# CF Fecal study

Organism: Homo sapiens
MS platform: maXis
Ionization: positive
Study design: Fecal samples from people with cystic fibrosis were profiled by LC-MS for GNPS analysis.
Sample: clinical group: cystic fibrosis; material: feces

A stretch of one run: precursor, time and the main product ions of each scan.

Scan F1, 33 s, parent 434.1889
MZ = 120.0797 127.0861 129.0984 159.0581 169.0979 187.1353 198.1585 201.0672 203.0808 219.1344 233.1458 242.0958 255.1303 257.2014 306.1285 392.1807 432.2681 434.1893
Height = 39 86 47 59 96 51 81 141 67 47 40 66 39 67 88 61 50 999

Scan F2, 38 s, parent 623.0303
MZ = 186.9613 191.9573 212.9164 247.9337 269.9379 290.0083 291.9324 311.9438 331.9493 333.9484 353.9513 371.9641 393.9697 413.9781 415.9709 455.9898 457.9820 475.9956 477.9907 540.0030 541.0170 558.0112 623.0323
Height = 132 187 143 166 132 196 229 141 147 307 219 141 562 183 336 418 151 347 339 999 210 402 890

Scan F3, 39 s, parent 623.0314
MZ = 229.9850 243.9430 247.9343 267.9371 269.9359 269.9910 274.9256 289.9382 290.9259 309.9574 310.9343 333.9413 351.9533 393.9727 413.9839 415.9740 475.9930 476.9901 477.9836 494.0109 540.0022 541.0079 558.0218 559.0156 602.0334 623.0311
Height = 175 190 161 222 219 171 171 217 229 156 207 161 168 322 158 229 373 192 431 175 619 331 192 307 188 999

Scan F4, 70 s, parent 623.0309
MZ = 245.9364 267.9424 270.0048 289.9451 290.9241 329.9604 331.9517 351.9626 393.9696 395.9657 413.9734 455.9879 457.9947 475.9910 477.9895 494.0020 495.9920 540.0058 558.0184 623.0349
Height = 164 139 182 147 142 199 224 254 200 157 282 245 135 469 613 187 157 779 225 999

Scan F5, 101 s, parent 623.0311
MZ = 125.9922 247.9335 254.9287 267.9371 269.9393 285.9640 289.9423 290.9285 311.9462 329.9575 331.9529 351.9618 391.9763 393.9730 411.9803 413.9773 415.9715 455.9874 457.9871 475.9879 477.9873 494.0023 540.0017 558.0122 623.0272
Height = 232 173 199 187 164 224 204 358 154 257 245 179 136 298 234 485 183 261 175 380 382 218 788 473 999

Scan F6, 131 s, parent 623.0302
MZ = 232.9850 242.9271 287.9438 289.9432 290.9252 329.9566 331.9533 349.9669 354.9237 371.9648 373.9564 393.9744 411.9831 413.9759 416.0399 455.9809 475.9952 477.9891 540.0077 540.9872 558.0143 623.0320
Height = 163 275 191 292 495 178 374 241 198 188 203 330 219 346 165 455 508 562 653 170 252 999

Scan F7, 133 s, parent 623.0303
MZ = 267.9358 269.9356 287.9455 289.9460 331.9493 333.9973 351.9587 353.9651 371.9718 393.9689 411.9756 414.9701 455.9850 457.9813 475.9934 477.9889 540.0049 541.0053 558.0137 623.0293
Height = 117 126 139 203 343 128 156 130 178 266 218 170 354 192 365 211 774 301 242 999

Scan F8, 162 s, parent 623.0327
MZ = 243.9404 250.9149 267.9465 270.0120 289.9429 290.0130 329.9663 331.9521 351.9557 353.9538 371.9724 391.9743 393.9680 394.9757 413.9761 414.9608 415.9764 455.9893 475.9952 476.9955 477.9872 540.0067 541.0141 558.0146 623.0292
Height = 139 188 106 125 177 149 142 310 150 210 108 116 418 139 99 125 164 114 471 106 382 526 168 229 999

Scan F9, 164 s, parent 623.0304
MZ = 125.9911 248.9139 269.9972 271.9290 274.9316 287.9454 290.0063 291.9384 292.9262 309.9460 310.9294 331.9536 349.9631 351.9560 373.9667 393.9719 413.9783 415.9693 455.9804 457.9819 475.9929 477.9960 540.0096 540.0764 541.0151 558.0251 620.8803 623.0307
Height = 245 188 203 238 228 184 226 207 210 170 236 231 200 210 165 594 259 304 537 313 339 596 910 271 236 438 177 999

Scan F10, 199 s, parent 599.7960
MZ = 119.0797 120.0832 147.0763 181.0970 187.1064 197.1303 202.1151 217.1342 226.1206 227.1011 230.1137 239.1140 243.1424 244.1287 245.1299 257.1237 341.1410 354.1792 355.1778 358.1743 359.1757 456.2290 488.2484 489.2560 583.2848 596.2592 596.3135 599.7928
Height = 66 80 181 73 79 66 76 69 82 79 116 74 83 999 76 60 88 275 59 164 69 73 319 66 85 68 55 60

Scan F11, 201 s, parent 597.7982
MZ = 115.0854 147.0756 180.1151 195.0786 198.1260 209.0894 215.1304 216.0945 217.1357 226.1202 227.1017 230.1100 243.1492 244.1288 245.1348 336.1653 337.1506 352.2157 354.1773 355.1780 356.1562 358.1719 370.2003 488.2488 489.2465 583.2727 595.1666 596.2672
Height = 73 236 98 64 91 98 64 70 91 167 113 124 116 999 161 73 95 68 169 71 75 158 94 299 142 57 88 84

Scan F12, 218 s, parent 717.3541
MZ = 101.0707 147.0791 151.0381 217.1342 226.1186 229.1532 230.1172 231.1785 240.0991 243.1444 244.1287 245.1301 313.0903 337.1503 353.1861 354.1762 355.1828 358.1711 464.2203 500.2705 570.3025 579.2797 583.2820 597.7930 598.2957 698.3562 711.3421 712.3452
Height = 60 87 121 76 234 59 96 65 66 125 999 163 71 154 110 405 77 135 59 66 71 63 99 92 80 61 111 76

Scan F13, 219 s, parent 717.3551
MZ = 101.0699 147.0759 151.0369 159.0935 195.0755 198.1223 217.1322 226.1180 230.1140 243.1461 244.1295 245.1303 257.1228 327.1837 337.1485 354.1763 355.1790 358.1725 373.1863 391.1987 478.2337 488.2505 583.2796 598.2950 599.2979 711.3381 712.3445 715.1823
Height = 58 148 92 52 56 85 90 251 155 117 999 179 72 55 140 371 112 176 76 52 54 68 69 127 96 114 53 55

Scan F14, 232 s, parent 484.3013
MZ = 110.0705 130.0650 130.1091 136.0734 138.0717 156.0768 166.0863 183.0654 231.1383 243.1732 247.1371 263.1358 271.0774 304.1773 313.1538 372.2215 438.2979 447.3118 464.1801 482.2397 482.2821 484.3026
Height = 116 83 75 56 50 86 106 45 50 69 88 72 77 47 80 46 75 50 46 105 66 999

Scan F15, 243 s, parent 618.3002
MZ = 120.0773 166.0832 167.0804 185.0911 199.1112 201.1243 217.1286 227.1020 231.1672 247.1096 328.1476 348.1626 415.2509 416.2522 453.2071 461.2436 473.7320 477.9833 488.2455 518.7667 540.0070 558.0215 567.3149 597.2924 615.3878 616.3419
Height = 217 178 270 596 175 314 211 211 348 270 220 245 403 234 181 223 181 184 312 206 999 200 175 198 242 189

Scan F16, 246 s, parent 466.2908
MZ = 95.0592 109.1022 110.0716 111.0735 121.0953 124.0732 132.0773 145.1018 151.0776 156.0759 163.0749 166.0848 179.0938 225.1409 249.1085 269.1376 271.1463 283.1406 284.1517 285.1598 286.1666 306.1378 343.1630 344.1723 345.1728 420.2845 421.2582 466.2901
Height = 45 76 433 58 39 51 49 40 41 222 42 100 39 47 41 43 72 81 38 332 49 47 189 546 162 100 41 999

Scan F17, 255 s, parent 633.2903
MZ = 120.0821 171.1147 173.1234 177.1103 229.1501 281.1319 284.1535 305.1174 325.1929 326.1984 327.2132 333.0609 343.1630 348.2111 383.2590 436.1856 450.2001 451.1960 452.2142 465.2230 508.2079 509.2137 510.2144 511.2228 517.3127 612.3492 631.3342 633.2891
Height = 67 102 64 78 96 76 79 67 73 68 123 132 113 86 72 149 238 100 75 96 518 206 129 63 77 62 89 999

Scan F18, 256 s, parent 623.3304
MZ = 164.0690 299.1396 300.1421 333.0611 333.1815 346.1916 348.2052 349.2088 357.1444 358.1510 372.1674 373.1756 374.1788 375.1815 392.1953 406.2129 464.2175 465.2231 466.2299 496.2427 497.2501 498.2518 540.0067 589.3011 590.3060 591.3033 621.3280 623.3306
Height = 44 105 62 47 93 80 195 70 136 114 53 999 307 89 138 123 371 160 117 140 281 77 104 701 348 105 557 56

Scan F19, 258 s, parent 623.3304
MZ = 159.0914 299.1391 333.1850 343.1631 346.1915 347.1954 348.2055 357.1466 358.1470 372.1651 373.1763 374.1784 375.1798 392.1976 405.2054 406.2108 421.2330 464.2175 465.2216 466.2286 496.2452 497.2509 498.2492 589.3010 590.3036 591.3099 621.3287 623.3250
Height = 37 116 40 53 103 44 180 55 108 75 999 208 43 70 66 88 48 282 262 81 131 240 136 681 241 75 593 54

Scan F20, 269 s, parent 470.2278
MZ = 135.1176 138.0922 166.0865 179.0352 199.1826 213.1024 227.0880 266.1204 267.1126 289.1594 301.1501 317.1555 341.2547 343.1665 344.1696 345.1439 346.1465 347.1651 348.1636 355.1629 359.2612 363.1316 408.2195 425.1677 454.2295 467.3016 468.3004 470.2287
Height = 171 101 126 55 55 56 59 105 59 67 90 79 94 99 82 999 159 73 81 79 84 65 70 55 88 183 95 218

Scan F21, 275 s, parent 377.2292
MZ = 124.0767 131.0846 201.0890 230.1246 261.1805 299.0526 302.0419 304.1214 314.6580 315.1194 329.0601 330.0435 341.2459 343.1686 345.0603 346.0672 359.2696 360.0817 375.1062 375.2100 377.2294
Height = 38 25 28 43 56 51 25 26 33 27 28 31 27 32 218 74 31 36 327 112 999

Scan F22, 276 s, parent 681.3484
MZ = 124.0734 166.0871 208.0965 238.1088 250.1044 266.1042 291.1707 331.1652 332.1657 343.1645 344.1669 355.1595 373.1793 383.1649 384.1654 391.1857 392.1865 393.1897 395.1589 413.1769 414.1771 520.2473 538.2446 556.2629 557.2666 591.3116 663.3486 681.3500
Height = 85 129 530 174 128 275 305 500 124 999 404 86 210 114 152 481 142 96 182 129 86 125 100 283 162 110 162 375

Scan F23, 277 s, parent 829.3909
MZ = 120.0831 137.0693 146.0611 150.0937 181.0759 194.1420 218.1078 223.1620 234.1498 242.1265 250.1557 251.1575 283.1204 300.1494 309.1207 310.1911 311.2113 312.2051 313.2126 338.1865 343.1672 356.1960 829.3889
Height = 91 63 86 38 38 35 34 81 50 33 999 127 50 63 77 280 40 84 60 123 47 43 420

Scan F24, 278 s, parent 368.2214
MZ = 97.0620 162.0889 168.0813 171.1131 175.1096 180.1029 224.1036 238.1201 281.2231 306.1858 307.1880 308.2247 315.1986 368.2219
Height = 59 59 100 65 56 55 97 84 56 115 102 115 98 999

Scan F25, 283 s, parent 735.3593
MZ = 166.0837 263.1504 290.1043 291.1064 331.0920 343.1653 344.1691 345.1708 415.1842 432.2132 466.2314 467.2382 468.2467 591.3160 592.3223 593.3228
Height = 28 25 73 39 32 999 162 27 47 22 78 84 70 639 246 79

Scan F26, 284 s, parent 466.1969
MZ = 166.0879 180.1042 187.1451 189.1037 213.1034 225.0957 249.1283 253.1967 285.1196 297.1183 304.1153 330.1406 333.1389 339.1254 343.1364 344.1811 373.1322 391.1467 397.3074 405.2986 406.1785 413.2998 429.2961 447.3055 449.1732 464.1854 464.3078 466.1987
Height = 78 77 100 84 96 79 76 77 72 88 113 87 80 103 73 94 110 112 114 86 78 96 69 77 68 74 82 999

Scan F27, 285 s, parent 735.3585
MZ = 180.1032 213.1553 290.1011 291.1041 295.2267 299.1341 303.1690 331.1580 343.1646 344.1691 345.1705 357.2711 415.1820 416.1890 425.1654 466.2302 467.2393 468.2522 589.2896 590.2974 591.3161 592.2014 592.3210 593.3188 594.3071 733.3447 733.3885
Height = 68 26 59 29 25 42 70 27 999 221 47 32 47 76 47 76 62 24 42 39 758 23 389 94 36 31 36

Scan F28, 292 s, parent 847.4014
MZ = 146.0599 173.1365 184.1528 203.0806 243.1120 261.1241 265.1348 282.1141 289.1502 293.1285 300.1344 303.1662 309.1270 338.1945 343.1605 344.2549 355.2684 356.1911 361.2834 362.2912 379.2946 380.3011 388.1710 395.2890 401.2720 591.3150 847.3998
Height = 100 59 56 90 92 55 163 70 100 110 200 57 153 59 72 163 77 56 336 179 999 278 67 60 98 60 426

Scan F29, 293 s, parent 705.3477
MZ = 290.1029 292.1191 311.2166 343.1651 344.1685 354.1645 361.2819 379.2944 380.2952 381.1443 382.1532 383.1595 411.1532 414.1992 415.1826 416.1868 439.1589 453.1662 454.1737 455.1789 456.1759 467.2415 578.2437 579.2488 591.3167 592.3196 703.3317 705.3386
Height = 369 162 72 999 232 84 109 110 77 172 90 63 69 75 437 125 80 332 325 309 86 173 136 97 660 237 786 84

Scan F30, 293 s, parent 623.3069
MZ = 147.1322 269.9378 287.1334 287.9503 289.1560 290.9262 296.2065 300.1458 301.1518 331.9517 352.9446 353.9585 393.9743 414.1792 431.1956 455.9956 468.2174 475.9991 477.9899 495.2275 540.0068 541.0075 558.0134 588.2906 589.3009 605.2980 621.4137 623.3053
Height = 422 519 261 376 394 351 361 286 505 537 386 319 494 372 344 397 286 358 626 379 716 354 465 308 405 376 551 999

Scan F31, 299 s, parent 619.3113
MZ = 120.0840 159.0947 173.0954 180.1007 267.1312 289.9409 291.9367 299.1389 301.1500 310.1436 331.9641 333.9449 352.9489 393.9657 395.9579 413.9807 414.1849 435.3207 453.3343 454.3303 471.3573 472.3536 473.3264 476.2068 477.9810 494.2233 540.0026 587.2781
Height = 430 434 291 320 270 535 312 797 413 464 506 312 312 510 316 476 308 417 999 337 371 421 497 476 438 362 860 915

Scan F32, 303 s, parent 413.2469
MZ = 118.0837 138.0564 145.1010 146.1079 147.1180 151.1094 159.1140 161.1331 163.1124 180.1051 195.1133 199.1474 204.1142 213.1611 255.2085 256.2125 273.2200 290.1301 294.2530 332.2049 379.2940 395.2388 396.2181 398.3407 411.2765 411.3044 413.2474
Height = 119 200 241 112 116 137 225 999 215 117 116 194 216 154 630 193 221 114 164 263 142 137 136 674 156 206 865

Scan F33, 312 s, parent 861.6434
MZ = 127.1127 143.1046 187.1507 201.1616 213.1636 245.1898 251.1740 253.1958 255.2086 271.2068 295.2416 319.2457 355.2627 356.2655 363.3046 364.3062 373.2735 381.3152 382.3185 383.3199 399.3254 400.3291 417.3385 418.3372 435.3443 453.3558 589.3028 861.6421
Height = 94 53 56 69 48 47 48 74 89 48 76 56 273 139 172 64 201 999 275 48 529 165 355 74 106 200 51 179

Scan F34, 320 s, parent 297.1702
MZ = 110.0604 123.0427 124.0749 125.0840 126.0903 131.0740 132.0789 135.1137 140.0792 154.0750 163.0775 164.0698 166.0855 167.0893 172.0860 179.0950 180.1012 181.1032 235.1308 247.2399 253.1258 264.2318 265.2528 271.1436 277.1813 279.2314 285.1571 291.1689
Height = 137 118 173 214 167 344 124 67 77 213 89 100 999 72 133 112 725 154 195 81 62 74 143 102 155 91 94 141

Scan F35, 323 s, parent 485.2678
MZ = 103.0381 131.0844 162.1128 163.1153 163.1513 164.1134 301.1637 324.1634 342.1721 426.1912 427.1998 453.3348 485.2682
Height = 36 36 999 111 28 28 28 44 22 105 39 28 377

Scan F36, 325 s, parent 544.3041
MZ = 133.0976 135.1189 144.0972 162.1127 163.1143 180.0984 229.1459 238.1752 341.1878 485.2377 486.2298 542.3254 544.3055
Height = 40 54 45 999 150 52 69 52 70 40 54 64 199

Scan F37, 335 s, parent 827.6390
MZ = 109.1026 135.1190 213.1620 243.2111 255.2091 269.1869 339.2699 357.2790 358.2814 363.3070 364.3076 373.2704 374.2659 375.2888 376.2911 381.3143 382.3169 383.3405 391.2830 392.2838 393.2940 394.3017 399.3256 400.3261 417.3364 418.3395 435.3467 436.3503
Height = 86 95 123 84 83 107 144 999 418 108 87 102 105 444 95 479 165 86 183 121 91 134 581 190 571 192 454 207

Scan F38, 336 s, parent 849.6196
MZ = 357.2771 375.2905 392.2860 411.2468 413.2664 414.2702 415.2806 416.2838 417.2900 431.2790 457.3280 458.3367 459.3395 475.3431 847.6074 849.6172
Height = 31 47 26 25 999 230 240 32 32 30 156 64 54 26 42 31

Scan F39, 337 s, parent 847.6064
MZ = 205.0874 285.2430 309.2565 355.2612 356.2649 373.2740 391.2868 392.2923 393.2919 399.3349 413.1909 413.2670 414.2698 415.2688 452.2166 452.3752 453.1876 454.2019 455.2027 457.2036 457.3293 458.3321 459.2403 460.3082 843.4698 844.4849 845.4780 847.6044
Height = 60 50 51 69 121 89 160 68 41 56 38 999 316 56 65 53 187 57 115 40 330 92 37 38 51 49 49 111

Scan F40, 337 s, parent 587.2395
MZ = 145.1041 187.1452 201.1619 232.1057 253.1337 294.0710 309.2567 311.0834 312.0863 328.0824 329.0886 330.0943 331.0990 337.2515 345.1480 346.1449 355.2630 373.2719 374.2759 391.2836 392.2858 420.1388 453.1699 462.1479 463.1623 464.1717 465.1686 587.2374
Height = 41 45 44 45 67 72 174 42 55 315 603 342 97 66 52 48 130 179 58 238 89 45 67 42 194 60 53 999

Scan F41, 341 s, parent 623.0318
MZ = 155.0101 289.9433 299.2586 331.9530 371.9802 413.9723 415.9800 455.9837 457.9813 475.9945 477.9836 540.0037 558.0192 605.3427 608.3917 621.3662 623.0276
Height = 204 332 233 233 230 249 392 386 278 364 326 884 539 274 223 431 999

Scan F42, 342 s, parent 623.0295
MZ = 155.0067 269.9972 309.9537 311.9505 331.9512 393.9717 415.9723 455.9898 475.9979 477.9875 540.0059 558.0083 623.0321
Height = 290 358 257 218 439 592 397 778 309 413 882 404 999

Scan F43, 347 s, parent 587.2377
MZ = 163.0936 173.0790 225.1044 225.1350 226.1119 236.1058 238.1095 239.1137 240.1169 241.1315 242.1373 253.1330 254.1376 266.1105 285.1308 299.1406 328.0819 329.0891 330.0939 345.1443 346.1492 347.1450 437.1893 463.1608 464.1627 585.2700 585.3477 587.2364
Height = 39 41 59 29 58 31 258 120 72 32 39 999 331 43 41 45 69 159 97 323 72 56 34 68 47 384 50 269

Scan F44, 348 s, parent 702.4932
MZ = 91.0542 109.0987 119.0857 240.2703 252.2696 270.2776 271.2818 288.2897 289.2937 290.2936 415.2068 437.1888 699.3467 702.4967
Height = 31 44 25 70 91 342 141 999 177 29 104 40 51 128

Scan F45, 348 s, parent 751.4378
MZ = 270.2757 318.3005 335.2227 337.2374 437.0318 437.1933 438.1949 439.2025
Height = 32 119 62 61 32 999 211 54

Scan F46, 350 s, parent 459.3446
MZ = 130.0511 165.0905 187.1514 239.1766 279.2304 444.3361 459.3432
Height = 70 159 58 55 80 61 999

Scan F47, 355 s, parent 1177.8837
MZ = 339.2686 357.2795 358.2827 359.2853 375.2889 376.2937 393.2999 749.5717 785.5916 786.5952 787.6000
Height = 51 999 306 38 118 20 26 22 429 195 66

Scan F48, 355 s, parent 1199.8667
MZ = 339.2635 357.2810 415.2816 416.2848 417.2876 433.2923 807.5735 808.5724 809.5680 810.6061
Height = 32 68 999 376 36 263 389 221 48 28

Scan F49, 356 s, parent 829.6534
MZ = 121.1034 127.1103 135.1164 147.1166 149.1334 189.1669 195.1390 202.1743 215.1808 216.1850 229.1901 243.2069 257.2236 275.2012 337.2285 339.2679 357.2780 358.2834 365.3185 366.3254 375.2928 383.3325 384.3373 393.2948 401.3401 402.3476 419.3482 484.2734
Height = 46 67 180 45 66 55 61 69 53 87 45 98 63 68 75 55 999 258 252 90 107 774 251 61 475 119 93 44

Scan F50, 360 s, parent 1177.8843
MZ = 195.1375 243.2107 321.2565 339.2686 340.2709 357.2816 357.8983 358.2828 359.2853 375.2894 376.2923 785.5948 786.5969 787.5977 788.6000
Height = 23 23 21 143 35 999 27 576 75 177 56 721 539 143 24

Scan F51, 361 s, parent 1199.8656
MZ = 415.2832 416.2847 417.2879 433.2916 434.2952 807.5750 808.5776 809.5782
Height = 999 234 41 129 30 432 207 54
